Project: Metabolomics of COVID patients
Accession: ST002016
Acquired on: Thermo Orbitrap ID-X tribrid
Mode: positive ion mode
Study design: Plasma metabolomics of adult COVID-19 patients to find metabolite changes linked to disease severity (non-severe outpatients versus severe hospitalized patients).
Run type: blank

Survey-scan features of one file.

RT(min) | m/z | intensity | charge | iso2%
6.29 | 166.985 | 2.8e6 | - | -
6.30 | 132.958 | 2.2e6 | - | -
6.30 | 104.948 | 1.3e6 | - | -
6.30 | 74.097 | 6.5e5 | 1 | -
6.30 | 205.086 | 5.8e5 | - | -
6.30 | 106.944 | 5.4e5 | - | -
6.32 | 131.951 | 3.4e6 | - | -
6.32 | 132.958 | 2.2e6 | - | -
6.32 | 101.009 | 8.4e5 | - | -
6.33 | 127.035 | 1.6e6 | - | -
6.34 | 149.961 | 2.2e6 | - | -
6.34 | 152.969 | 1.3e6 | - | -
6.36 | 205.086 | 5.2e5 | - | -
6.38 | 149.961 | 2.2e6 | - | -
6.38 | 152.969 | 1.5e6 | - | -
6.38 | 101.009 | 9.2e5 | - | -
6.38 | 132.958 | 2.1e6 | - | -
6.38 | 127.035 | 1.5e6 | - | -
6.39 | 116.948 | 1.7e6 | - | -
6.40 | 76.953 | 4.0e5 | - | -
6.40 | 120.980 | 1.7e6 | - | -
6.40 | 118.964 | 8.9e5 | - | -
6.40 | 205.086 | 6.1e5 | - | -
6.42 | 70.981 | 5.5e5 | - | -
6.42 | 131.951 | 3.2e6 | - | -
6.43 | 149.961 | 2.3e6 | - | -
6.43 | 104.948 | 1.5e6 | - | -
6.44 | 101.009 | 9.9e5 | - | -
6.44 | 117.971 | 8.3e5 | - | -
6.44 | 131.951 | 3.1e6 | - | -
6.44 | 70.981 | 6.0e5 | - | -
6.45 | 152.969 | 1.4e6 | - | -
6.46 | 132.958 | 1.9e6 | - | -
6.46 | 106.944 | 5.5e5 | - | -
6.48 | 149.961 | 2.1e6 | - | -
6.48 | 117.971 | 7.8e5 | - | -
6.48 | 393.210 | 7.4e5 | 1 | -
6.48 | 371.228 | 2.4e5 | 1 | -
6.48 | 106.964 | 2.3e6 | - | -
6.49 | 388.254 | 4.1e5 | 1 | -
6.50 | 127.035 | 1.5e6 | - | -
6.50 | 101.009 | 8.9e5 | - | -
6.51 | 149.961 | 2.2e6 | - | -
6.53 | 166.985 | 3.0e6 | - | -
6.53 | 152.969 | 1.5e6 | - | -
6.53 | 133.966 | 1.2e6 | - | -
6.53 | 213.959 | 3.3e5 | - | -
6.53 | 127.035 | 1.6e6 | - | -
6.54 | 106.964 | 2.3e6 | - | -
6.54 | 122.975 | 6.8e5 | - | -
6.55 | 70.981 | 6.0e5 | - | -
6.55 | 103.956 | 5.4e5 | - | -
6.55 | 163.980 | 2.4e5 | - | -
6.55 | 131.951 | 3.1e6 | - | -
6.55 | 132.958 | 2.1e6 | - | -
6.55 | 130.965 | 8.6e5 | - | -
6.55 | 117.971 | 7.9e5 | - | -
6.55 | 181.987 | 6.6e5 | - | -
6.55 | 106.944 | 6.1e5 | - | -
6.55 | 205.086 | 5.6e5 | - | -
6.56 | 104.948 | 1.5e6 | - | -
6.56 | 133.966 | 1.2e6 | 1 | -
6.56 | 89.961 | 1.1e6 | - | -
6.56 | 74.097 | 6.7e5 | - | -
6.56 | 163.076 | 2.3e5 | - | -
6.57 | 106.964 | 2.4e6 | - | -
6.58 | 152.969 | 1.4e6 | - | -
6.58 | 205.086 | 4.7e5 | - | -
6.59 | 127.035 | 1.6e6 | - | -
6.60 | 104.948 | 1.6e6 | - | -
6.60 | 88.953 | 7.5e5 | - | -
6.61 | 131.951 | 3.4e6 | - | -
6.61 | 164.980 | 6.0e5 | - | -
6.61 | 117.971 | 8.8e5 | - | -
6.63 | 163.076 | 2.6e5 | - | -
6.63 | 152.969 | 1.5e6 | - | -
6.63 | 101.009 | 1.0e6 | - | -
6.63 | 122.975 | 6.3e5 | - | -
6.63 | 205.086 | 5.3e5 | - | -
6.67 | 163.980 | 2.2e5 | - | -
6.67 | 106.964 | 2.3e6 | - | -
6.68 | 117.971 | 7.7e5 | - | -
6.69 | 118.964 | 9.8e5 | - | -
6.69 | 127.035 | 1.6e6 | - | -
6.69 | 104.948 | 1.5e6 | - | -
6.69 | 101.009 | 9.7e5 | - | -
6.69 | 205.086 | 5.7e5 | - | -
6.70 | 88.969 | 1.3e6 | - | -
6.72 | 70.981 | 6.2e5 | - | -
6.72 | 106.964 | 2.3e6 | - | -
6.73 | 134.997 | 3.5e5 | - | -
6.74 | 171.149 | 2.4e6 | - | -
6.74 | 149.961 | 2.1e6 | - | -
6.74 | 88.969 | 1.2e6 | - | -
6.74 | 205.086 | 5.0e5 | - | -
6.76 | 106.964 | 2.3e6 | - | -
6.77 | 131.951 | 3.3e6 | - | -
6.77 | 104.948 | 1.5e6 | - | -
6.77 | 118.964 | 1.0e6 | - | -
6.77 | 88.953 | 7.2e5 | - | -
6.77 | 163.075 | 2.4e5 | - | -
6.78 | 101.009 | 9.7e5 | - | -
6.78 | 103.956 | 5.4e5 | - | -
6.78 | 209.115 | 3.0e5 | - | -
6.78 | 106.964 | 2.5e6 | - | -
6.78 | 130.965 | 8.0e5 | - | -
6.78 | 154.965 | 5.7e5 | - | -
6.78 | 88.076 | 4.9e5 | - | -
6.78 | 134.997 | 4.2e5 | - | -
6.79 | 116.960 | 7.5e5 | - | -
6.79 | 122.975 | 6.5e5 | - | -
6.79 | 76.953 | 4.3e5 | - | -
6.80 | 163.075 | 2.3e5 | - | -
6.81 | 111.117 | 3.1e5 | - | -
6.82 | 106.964 | 2.5e6 | - | -
6.82 | 70.981 | 6.5e5 | - | -
6.82 | 205.086 | 5.5e5 | - | -
6.82 | 169.120 | 2.9e5 | - | -
6.83 | 104.948 | 1.5e6 | - | -
6.84 | 131.951 | 3.3e6 | 1 | -
6.84 | 132.958 | 2.2e6 | - | -
6.84 | 127.035 | 1.8e6 | - | -
6.84 | 171.149 | 2.4e6 | - | -
6.84 | 117.971 | 8.2e5 | - | -
6.85 | 163.076 | 2.3e5 | - | -
6.86 | 239.089 | 2.6e5 | - | -
6.89 | 205.086 | 5.5e5 | - | -
6.91 | 89.961 | 1.2e6 | - | -
6.91 | 106.964 | 2.5e6 | - | -
6.91 | 104.948 | 1.4e6 | - | -
6.91 | 118.964 | 1.0e6 | - | -
6.93 | 149.961 | 2.1e6 | - | -
6.93 | 70.981 | 6.3e5 | - | -
6.93 | 107.972 | 4.3e5 | - | -
6.93 | 127.035 | 1.9e6 | - | -
6.93 | 104.948 | 1.5e6 | - | -
6.93 | 88.969 | 1.4e6 | - | -
6.93 | 88.953 | 9.0e5 | - | -
6.94 | 122.975 | 7.2e5 | - | -
6.94 | 437.236 | 6.4e5 | 1 | -
6.94 | 205.086 | 5.6e5 | - | -
6.94 | 134.997 | 3.7e5 | - | -
6.94 | 432.281 | 3.6e5 | 1 | -
6.95 | 166.985 | 3.2e6 | - | -
6.95 | 415.254 | 2.5e5 | 1 | -
6.96 | 123.003 | 1.2e6 | - | -
6.96 | 134.997 | 4.2e5 | - | -
6.98 | 101.009 | 1.1e6 | - | -
6.99 | 149.961 | 1.9e6 | - | -
6.99 | 104.948 | 1.5e6 | - | -
7.00 | 127.035 | 1.9e6 | - | -
7.02 | 106.964 | 2.4e6 | - | -
7.03 | 131.951 | 3.0e6 | - | -
7.03 | 163.980 | 2.2e5 | - | -
7.03 | 104.964 | 2.8e6 | - | -
7.03 | 131.962 | 1.8e6 | - | -
7.03 | 152.969 | 1.4e6 | - | -
7.03 | 118.964 | 1.1e6 | - | -
7.03 | 294.920 | 3.0e5 | - | -
7.03 | 163.076 | 2.7e5 | - | -
7.05 | 205.086 | 4.8e5 | - | -
7.06 | 152.969 | 1.4e6 | - | -
7.07 | 101.009 | 9.4e5 | - | -
7.08 | 119.987 | 4.2e5 | - | -
7.09 | 106.964 | 2.3e6 | - | -
7.09 | 127.035 | 2.1e6 | - | -
7.10 | 166.985 | 3.3e6 | - | -
7.10 | 70.981 | 6.2e5 | - | -
7.11 | 122.975 | 7.6e5 | - | -
7.12 | 117.971 | 7.9e5 | - | -
7.12 | 181.122 | 2.3e5 | - | -
7.13 | 120.980 | 2.1e6 | - | -
7.13 | 104.948 | 1.5e6 | - | -
7.13 | 152.969 | 1.4e6 | - | -
7.13 | 163.075 | 2.6e5 | - | -
7.14 | 131.951 | 3.0e6 | - | -
7.15 | 133.966 | 1.2e6 | - | -
7.16 | 101.009 | 1.0e6 | - | -
7.16 | 179.104 | 2.4e5 | - | -
7.17 | 131.951 | 3.2e6 | - | -
7.18 | 152.969 | 1.5e6 | - | -
7.18 | 163.075 | 2.5e5 | - | -
7.18 | 127.035 | 2.1e6 | 1 | -
7.18 | 70.981 | 6.6e5 | - | -
7.18 | 134.997 | 4.5e5 | - | -
7.19 | 108.959 | 1.0e6 | - | -
7.20 | 166.985 | 3.3e6 | - | -
7.20 | 118.964 | 1.1e6 | - | -
7.21 | 104.948 | 1.5e6 | - | -
7.22 | 122.975 | 8.0e5 | - | -
7.25 | 106.964 | 2.6e6 | - | -
7.26 | 117.971 | 8.8e5 | - | -
7.27 | 205.086 | 5.4e5 | - | -
7.28 | 122.975 | 7.9e5 | - | -
7.28 | 90.949 | 4.1e5 | - | -
7.28 | 163.076 | 2.8e5 | - | -
7.30 | 123.003 | 1.5e6 | - | -
7.32 | 119.987 | 4.3e5 | - | -
7.32 | 127.035 | 2.3e6 | - | -
7.32 | 116.948 | 1.9e6 | 1 | -
7.33 | 125.039 | 1.3e6 | - | -
7.33 | 101.009 | 1.1e6 | - | -
7.33 | 138.952 | 5.1e5 | - | -
7.34 | 149.961 | 1.8e6 | - | -
7.34 | 108.959 | 9.8e5 | - | -
7.34 | 122.975 | 8.1e5 | - | -
7.34 | 70.981 | 7.4e5 | - | -
7.34 | 163.075 | 2.8e5 | - | -
7.34 | 163.981 | 2.2e5 | - | -
7.35 | 476.307 | 2.5e5 | - | -
7.36 | 101.009 | 1.1e6 | - | -
7.36 | 481.262 | 3.4e5 | - | -
7.38 | 104.948 | 1.6e6 | - | -
7.38 | 88.969 | 1.4e6 | - | -
7.38 | 88.953 | 8.9e5 | - | -
7.38 | 123.003 | 1.4e6 | - | -
7.40 | 91.957 | 4.5e5 | - | -
7.40 | 149.961 | 1.8e6 | - | -
7.40 | 205.086 | 4.9e5 | - | -
7.41 | 106.964 | 2.4e6 | - | -
7.42 | 118.964 | 1.1e6 | - | -
7.42 | 163.076 | 3.8e5 | - | -
7.43 | 120.980 | 2.3e6 | - | -
7.43 | 88.969 | 1.4e6 | - | -
7.44 | 117.971 | 8.2e5 | - | -
7.44 | 221.115 | 2.4e5 | - | -
7.45 | 106.964 | 2.6e6 | - | -
7.45 | 123.003 | 1.5e6 | - | -
7.46 | 132.958 | 2.6e6 | - | -
7.46 | 101.009 | 1.2e6 | - | -
7.47 | 70.981 | 6.5e5 | - | -
7.47 | 74.097 | 6.4e5 | - | -
7.48 | 79.021 | 4.0e5 | - | -
7.50 | 123.003 | 1.6e6 | - | -
7.50 | 88.953 | 9.5e5 | - | -
7.50 | 205.086 | 5.9e5 | - | -
7.52 | 106.964 | 2.5e6 | - | -
7.52 | 143.089 | 2.2e5 | - | -
7.52 | 101.009 | 1.3e6 | - | -
7.52 | 118.964 | 1.2e6 | - | -
7.52 | 116.960 | 8.4e5 | - | -
7.54 | 104.964 | 2.8e6 | - | -
7.54 | 88.969 | 1.3e6 | - | -
7.54 | 70.981 | 6.9e5 | - | -
7.54 | 163.075 | 3.3e5 | - | -
7.56 | 132.958 | 2.7e6 | - | -
7.57 | 88.969 | 1.4e6 | - | -
7.59 | 106.964 | 2.5e6 | - | -
7.59 | 122.975 | 8.4e5 | - | -
7.59 | 113.019 | 4.8e5 | - | -
7.59 | 104.948 | 1.6e6 | - | -
7.61 | 70.981 | 7.6e5 | - | -
7.61 | 306.076 | 2.2e5 | - | -
7.61 | 125.039 | 1.3e6 | - | -
7.62 | 163.075 | 3.1e5 | - | -
7.63 | 149.961 | 1.8e6 | - | -
7.63 | 101.009 | 1.3e6 | - | -
7.64 | 106.964 | 2.6e6 | - | -
7.64 | 252.217 | 2.8e5 | - | -
7.64 | 163.980 | 2.5e5 | - | -
7.65 | 166.985 | 3.4e6 | - | -
7.66 | 163.075 | 3.9e5 | - | -
7.67 | 106.964 | 2.4e6 | - | -
7.67 | 108.959 | 9.3e5 | - | -
7.68 | 134.997 | 3.9e5 | - | -
7.69 | 123.003 | 1.5e6 | - | -
7.69 | 102.948 | 3.7e5 | - | -
7.69 | 131.107 | 2.3e5 | - | -
7.69 | 101.009 | 1.2e6 | - | -
7.69 | 207.159 | 9.3e5 | - | -
7.69 | 122.975 | 8.6e5 | - | -
7.69 | 244.039 | 6.8e5 | 1 | -
7.69 | 245.047 | 2.2e5 | - | -
7.70 | 247.048 | 1.4e6 | 1 | 39
7.70 | 276.066 | 8.3e5 | - | -
7.70 | 262.050 | 2.9e5 | - | -
7.70 | 247.085 | 2.9e5 | - | -
7.71 | 123.003 | 1.5e6 | - | -
7.71 | 127.112 | 8.3e5 | - | -
7.71 | 291.112 | 6.4e5 | - | -
7.71 | 525.288 | 2.5e5 | - | -
7.71 | 229.075 | 2.0e6 | 1 | -
7.72 | 134.997 | 4.1e5 | - | -
7.72 | 107.086 | 3.2e5 | - | -
7.73 | 123.003 | 1.6e6 | - | -
7.73 | 230.145 | 9.0e5 | - | -
7.73 | 73.065 | 4.9e5 | - | -
7.74 | 106.964 | 2.5e6 | - | -
7.74 | 70.981 | 7.5e5 | - | -
7.74 | 163.979 | 2.7e5 | - | -
7.78 | 104.948 | 1.6e6 | - | -
7.79 | 122.975 | 8.6e5 | - | -
7.79 | 116.960 | 7.8e5 | - | -
7.79 | 70.981 | 7.3e5 | - | -
7.79 | 127.035 | 2.8e6 | - | -
7.79 | 106.964 | 2.6e6 | - | -
7.79 | 125.039 | 1.5e6 | - | -
7.79 | 101.009 | 1.3e6 | - | -
7.79 | 159.982 | 3.0e5 | - | -
7.80 | 123.003 | 1.7e6 | - | -
7.83 | 132.958 | 2.8e6 | - | -
7.83 | 185.115 | 1.2e6 | - | -
7.83 | 205.988 | 2.4e5 | - | -
7.83 | 127.035 | 2.8e6 | - | -
7.83 | 101.009 | 1.3e6 | - | -
7.83 | 118.964 | 1.2e6 | - | -
7.88 | 101.009 | 1.3e6 | - | -
7.88 | 134.997 | 4.5e5 | - | -
7.89 | 133.966 | 1.1e6 | - | -
7.91 | 104.964 | 2.7e6 | - | -
7.91 | 106.964 | 2.5e6 | - | -
7.91 | 108.959 | 1.0e6 | - | -
7.91 | 122.975 | 8.9e5 | - | -
7.91 | 93.013 | 4.1e5 | - | -
7.92 | 104.948 | 1.5e6 | - | -
7.93 | 127.035 | 2.7e6 | - | -
7.93 | 205.086 | 4.6e5 | - | -
7.94 | 164.977 | 4.5e5 | - | -
7.95 | 101.009 | 1.3e6 | - | -
7.96 | 163.979 | 2.6e5 | - | -
7.97 | 166.985 | 3.5e6 | - | -
7.97 | 131.951 | 3.0e6 | - | -
7.97 | 104.948 | 1.5e6 | - | -
7.97 | 89.961 | 1.2e6 | - | -
7.97 | 205.086 | 4.4e5 | - | -
7.98 | 548.912 | 2.4e5 | - | -
7.99 | 120.980 | 2.5e6 | - | -
7.99 | 125.039 | 1.4e6 | - | -
7.99 | 118.964 | 1.3e6 | - | -
8.01 | 70.981 | 7.7e5 | - | -
8.01 | 149.003 | 1.5e6 | - | -
8.02 | 116.960 | 7.7e5 | - | -
8.03 | 111.021 | 3.4e5 | - | -
8.04 | 101.009 | 1.2e6 | - | -
8.05 | 149.961 | 1.6e6 | - | -
8.05 | 251.186 | 3.1e5 | - | -
8.10 | 106.964 | 2.6e6 | - | -
8.10 | 101.009 | 1.3e6 | - | -
8.11 | 273.168 | 9.3e5 | 1 | -
8.12 | 111.023 | 2.2e5 | - | -
8.12 | 127.035 | 3.1e6 | - | -
8.12 | 120.980 | 2.5e6 | 1 | -
8.12 | 88.969 | 1.5e6 | - | -
8.12 | 118.964 | 1.2e6 | - | -
8.12 | 123.983 | 2.8e5 | - | -
8.15 | 70.981 | 7.8e5 | - | -
8.15 | 107.029 | 4.3e5 | - | -
8.15 | 239.126 | 3.8e5 | - | -
8.16 | 122.975 | 9.8e5 | - | -
8.16 | 121.008 | 9.0e5 | - | -
8.17 | 205.086 | 4.6e5 | - | -
8.17 | 257.136 | 2.8e5 | - | -
8.18 | 163.979 | 2.6e5 | - | -
8.19 | 101.009 | 1.3e6 | - | -
8.20 | 104.948 | 1.5e6 | - | -
8.20 | 205.086 | 4.1e5 | - | -
8.22 | 106.964 | 2.5e6 | - | -
8.22 | 132.958 | 2.4e6 | - | -
8.22 | 123.003 | 1.9e6 | - | -
8.22 | 101.009 | 1.2e6 | - | -
8.23 | 88.969 | 1.5e6 | - | -
8.23 | 118.964 | 1.3e6 | - | -
8.23 | 88.953 | 8.9e5 | - | -
8.23 | 213.110 | 2.3e5 | - | -
8.24 | 106.964 | 2.5e6 | - | -
8.24 | 219.138 | 4.5e5 | - | -
8.25 | 132.958 | 2.5e6 | - | -
8.26 | 205.086 | 5.2e5 | - | -
8.28 | 106.964 | 2.6e6 | - | -
8.28 | 277.141 | 2.4e5 | - | -
8.30 | 101.009 | 1.3e6 | - | -
8.30 | 216.911 | 8.4e5 | - | -
8.30 | 70.981 | 7.8e5 | - | -
8.31 | 127.035 | 3.0e6 | - | -
8.31 | 104.948 | 1.6e6 | - | -
8.32 | 183.138 | 3.1e5 | - | -
8.32 | 205.086 | 5.2e5 | - | -
8.32 | 163.061 | 2.5e5 | - | -
8.34 | 101.009 | 1.4e6 | - | -
8.36 | 195.138 | 2.4e5 | - | -
8.37 | 116.948 | 2.1e6 | - | -
8.37 | 108.959 | 1.0e6 | - | -
8.37 | 136.990 | 5.0e5 | - | -
8.37 | 134.997 | 4.3e5 | - | -
8.37 | 143.959 | 4.2e5 | - | -
8.38 | 132.958 | 2.6e6 | - | -
8.39 | 118.964 | 1.2e6 | - | -
8.39 | 88.953 | 8.7e5 | - | -
8.40 | 70.981 | 8.6e5 | - | -
8.41 | 237.110 | 4.5e5 | - | -
8.44 | 195.138 | 2.4e5 | - | -
8.44 | 143.107 | 2.4e5 | - | -
8.47 | 70.981 | 7.8e5 | - | -
8.47 | 104.964 | 2.4e6 | - | -
8.47 | 191.104 | 4.6e5 | - | -
8.48 | 101.009 | 1.5e6 | - | -
8.48 | 205.086 | 5.3e5 | - | -
8.48 | 151.112 | 4.3e5 | - | -
8.49 | 253.105 | 2.5e5 | - | -
8.51 | 132.958 | 2.7e6 | 1 | -
